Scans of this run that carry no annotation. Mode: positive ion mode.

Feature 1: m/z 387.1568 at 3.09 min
dominant, above 50% of base peak: 387.154 | trace, below 5%: 89.060 / 103.076 / 133.088 / 155.072 / 173.081 / 343.163

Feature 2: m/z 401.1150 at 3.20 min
dominant, above 50% of base peak: 273.064 | major, 20-50%: 163.028 / 291.075 / 401.112 | minor, 5-20%: 89.060 / 103.076 / 133.086 / 147.101 / 181.038 / 274.068 / 292.078 | trace, below 5%: 119.002 / 145.017 / 255.054 / 361.183

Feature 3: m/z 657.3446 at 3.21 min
dominant, above 50% of base peak: 657.345

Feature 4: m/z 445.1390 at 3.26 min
dominant, above 50% of base peak: 273.064 / 445.139 | major, 20-50%: 163.028 / 291.075 | minor, 5-20%: 89.060 / 103.076 / 149.071 / 181.038 / 274.067 | trace, below 5%: 123.092 / 145.017 / 193.097 / 219.076 / 255.054 / 292.078 / 317.091 / 429.176

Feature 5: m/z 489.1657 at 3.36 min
dominant, above 50% of base peak: 251.080 / 489.165 | major, 20-50%: 273.064 / 361.116 | minor, 5-20%: 163.027 / 252.083 / 255.053 / 291.074 / 362.120 | trace, below 5%: 145.016 / 181.038 / 207.054 / 274.067 / 317.090

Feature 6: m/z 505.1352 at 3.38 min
dominant, above 50% of base peak: 179.000 / 271.026 / 289.036 / 377.089 / 505.136 | major, 20-50%: 245.047 / 267.052 / 288.028 / 378.092 | minor, 5-20%: 116.963 / 155.070 / 160.989 / 176.984 / 227.036 / 245.010 / 272.029 / 290.039 / 306.039 / 315.052 / 355.083 | trace, below 5%: 123.092 / 134.974 / 173.081 / 180.002 / 201.020 / 217.107 / 268.055 / 291.037 / 333.062 / 376.081 / 379.092

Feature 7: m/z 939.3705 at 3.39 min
dominant, above 50% of base peak: 489.164 | major, 20-50%: 251.080 / 361.116 / 490.167 | minor, 5-20%: 163.028 / 273.064 / 291.075 | trace, below 5%: 252.083 / 317.090 / 362.120

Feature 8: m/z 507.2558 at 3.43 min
dominant, above 50% of base peak: 507.256 | trace, below 5%: 260.109

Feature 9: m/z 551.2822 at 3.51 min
dominant, above 50% of base peak: 551.283 | trace, below 5%: 282.122

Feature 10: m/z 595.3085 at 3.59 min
dominant, above 50% of base peak: 595.309 | trace, below 5%: 594.307

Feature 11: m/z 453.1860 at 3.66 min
dominant, above 50% of base peak: 155.070 / 173.081 / 219.076 | major, 20-50%: 217.107 / 261.133 | minor, 5-20%: 83.050 / 89.060 / 111.044 / 129.055 / 156.074 / 174.084 / 175.050 / 218.110 / 220.080 / 237.087 / 281.113 / 453.187 | trace, below 5%: 101.060 / 107.071 / 127.075 / 175.086 / 193.097 / 199.096 / 262.137 / 263.103 / 325.139 / 435.173

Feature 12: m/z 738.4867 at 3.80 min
dominant, above 50% of base peak: 103.076 | major, 20-50%: 89.060 / 147.101 / 219.076 | minor, 5-20%: 104.079 / 133.086 | trace, below 5%: 87.045 / 117.091 / 148.105 / 177.115 / 220.082 / 263.103

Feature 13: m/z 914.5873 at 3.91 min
dominant, above 50% of base peak: 103.076 | major, 20-50%: 147.102 | minor, 5-20%: 89.060 / 104.079 / 117.091 / 133.086 | trace, below 5%: 87.045

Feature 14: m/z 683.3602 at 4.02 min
dominant, above 50% of base peak: 683.361 | trace, below 5%: 683.249

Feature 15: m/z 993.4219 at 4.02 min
dominant, above 50% of base peak: 155.070 / 217.107 / 219.076 | major, 20-50%: 123.092 / 173.081 / 261.137 / 281.113 / 497.221 | minor, 5-20%: 107.072 / 111.045 / 149.072 / 156.075 / 220.083 / 239.159 / 268.086 / 315.147 / 323.174 / 325.143 / 496.190 | trace, below 5%: 202.116

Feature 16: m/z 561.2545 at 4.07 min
dominant, above 50% of base peak: 155.070 / 173.081 | major, 20-50%: 111.044 / 217.107 | minor, 5-20%: 83.050 / 129.055 / 130.097 / 156.073 / 174.084 / 389.180 / 433.206 | trace, below 5%: 87.092 / 89.060 / 101.060 / 103.076 / 111.092 / 127.075 / 128.118 / 199.096 / 218.110 / 434.210

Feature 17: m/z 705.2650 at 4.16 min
dominant, above 50% of base peak: 251.080 / 705.265 | major, 20-50%: 273.064 / 361.117 | minor, 5-20%: 103.076 / 163.028 / 252.083 / 255.054 / 291.075 / 362.120 / 489.164 | trace, below 5%: 87.045 / 145.017 / 147.102 / 155.070 / 173.081 / 181.038 / 207.054 / 217.107 / 229.075 / 274.068 / 317.091 / 339.110 / 471.153

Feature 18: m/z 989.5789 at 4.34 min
dominant, above 50% of base peak: 989.586 | trace, below 5%: 77.077 / 79.895 / 120.834 / 407.232 / 477.273 / 562.046 / 583.336 / 714.986

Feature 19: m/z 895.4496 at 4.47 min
dominant, above 50% of base peak: 895.450 | trace, below 5%: 155.072

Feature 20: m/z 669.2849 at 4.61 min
dominant, above 50% of base peak: 155.070 / 219.076 | major, 20-50%: 173.081 / 217.107 / 389.180 | minor, 5-20%: 83.050 / 89.060 / 111.044 / 129.055 / 156.074 / 218.110 / 220.080 / 237.087 / 261.133 / 263.102 / 281.113 / 325.139 / 433.206 / 477.232 / 669.277 | trace, below 5%: 103.076 / 107.070 / 127.075 / 174.084 / 175.050 / 199.096 / 390.184 / 434.210 / 435.174

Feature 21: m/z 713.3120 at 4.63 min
dominant, above 50% of base peak: 155.070 / 219.076 | major, 20-50%: 111.044 / 173.081 / 217.107 / 433.206 | minor, 5-20%: 83.050 / 107.070 / 156.073 / 218.110 / 220.079 / 261.133 / 263.102 / 281.113 / 325.139 / 389.180 / 434.210 / 435.174 / 713.312 | trace, below 5%: 89.060 / 127.075 / 129.055 / 174.084 / 175.050 / 199.096

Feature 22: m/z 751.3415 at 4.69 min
dominant, above 50% of base peak: 155.070 / 173.081 | major, 20-50%: 217.107 / 389.180 | minor, 5-20%: 83.050 / 111.044 / 129.055 / 156.074 / 174.084 / 261.133 / 345.154 / 390.184 / 605.280 | trace, below 5%: 101.060 / 127.075 / 199.096 / 218.111 / 433.205 / 561.253 / 606.282

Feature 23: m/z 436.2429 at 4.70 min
dominant, above 50% of base peak: 155.070 / 156.074 / 173.081 / 418.215 | major, 20-50%: 111.044 / 157.077 / 174.084 / 217.107 / 218.110 / 419.217 | minor, 5-20%: 83.050 / 89.060 / 101.061 / 103.077 / 112.048 / 129.056 / 175.086 / 219.112 / 228.087 / 346.157 / 347.159 / 391.186 / 420.220 | trace, below 5%: 127.077 / 130.060 / 147.065 / 158.080 / 199.097 / 261.133 / 273.064 / 345.154

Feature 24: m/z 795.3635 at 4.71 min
dominant, above 50% of base peak: 155.070 / 173.081 | major, 20-50%: 111.044 / 217.107 / 433.206 | minor, 5-20%: 83.050 / 129.055 / 156.073 / 174.084 / 218.110 / 389.180 / 434.210 / 649.305 | trace, below 5%: 101.060 / 127.075 / 199.096 / 261.133 / 345.154 / 390.184 / 605.280

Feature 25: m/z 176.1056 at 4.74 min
dominant, above 50% of base peak: 135.079 / 149.023 / 176.106 | major, 20-50%: 82.053 / 134.071 | minor, 5-20%: 94.053 / 95.061 / 108.068 / 120.056 / 136.083 / 161.082 | trace, below 5%: 83.061 / 93.045 / 121.029 / 150.027 / 153.089

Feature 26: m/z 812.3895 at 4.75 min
dominant, above 50% of base peak: 155.070 / 173.081 / 217.107 | major, 20-50%: 389.180 / 433.206 | minor, 5-20%: 111.044 / 129.056 / 156.073 / 174.084 / 218.110 / 261.137 / 345.154 / 434.210 / 561.255 / 605.282 / 649.307 | trace, below 5%: 83.050 / 89.060 / 101.060 / 199.096 / 390.184 / 650.313 / 777.355

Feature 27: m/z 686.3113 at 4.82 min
dominant, above 50% of base peak: 155.070 / 219.076 | major, 20-50%: 173.081 / 217.107 / 261.133 / 389.180 / 669.285 | minor, 5-20%: 83.050 / 111.044 / 156.074 / 218.110 / 220.079 / 237.086 / 263.103 / 281.113 / 325.139 / 390.183 / 391.147 / 433.206 / 435.175 / 477.232 / 670.289 | trace, below 5%: 89.060 / 107.071 / 129.055 / 174.084 / 199.096 / 262.136 / 345.154 / 347.159 / 434.209 / 436.178 / 651.274

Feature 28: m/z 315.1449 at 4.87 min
dominant, above 50% of base peak: 155.070 | major, 20-50%: 99.044 | minor, 5-20%: 83.050 / 101.061 / 111.046 / 127.076 / 149.060 / 156.076 / 315.145 | trace, below 5%: 113.060

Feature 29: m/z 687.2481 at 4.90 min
dominant, above 50% of base peak: 155.070 | major, 20-50%: 173.081 / 217.107 / 605.280 | minor, 5-20%: 83.050 / 85.077 / 111.044 / 156.074 / 194.081 / 300.145 / 344.130 / 389.180 / 606.283 | trace, below 5%: 83.061 / 101.060 / 110.060 / 127.075 / 129.055 / 171.065 / 199.096 / 218.110 / 644.288

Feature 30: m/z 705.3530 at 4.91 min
dominant, above 50% of base peak: 155.070 | major, 20-50%: 173.081 / 217.107 / 649.306 | minor, 5-20%: 84.045 / 111.044 / 156.073 / 389.180 / 605.280 / 650.309 | trace, below 5%: 83.050 / 101.071 / 127.075 / 129.055 / 199.096 / 218.110 / 261.133 / 433.206 / 606.284

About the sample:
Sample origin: Homo sapiens
Acquired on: Q Exactive
Study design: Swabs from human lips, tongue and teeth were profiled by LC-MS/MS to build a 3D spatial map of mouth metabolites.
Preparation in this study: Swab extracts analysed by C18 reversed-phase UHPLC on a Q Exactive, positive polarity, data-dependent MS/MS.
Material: mouth swab
Method: C18 RP-UHPLC, Q Exactive, positive mode
Title: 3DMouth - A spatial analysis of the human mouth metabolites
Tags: Human, Swab, Mouth, Teeth
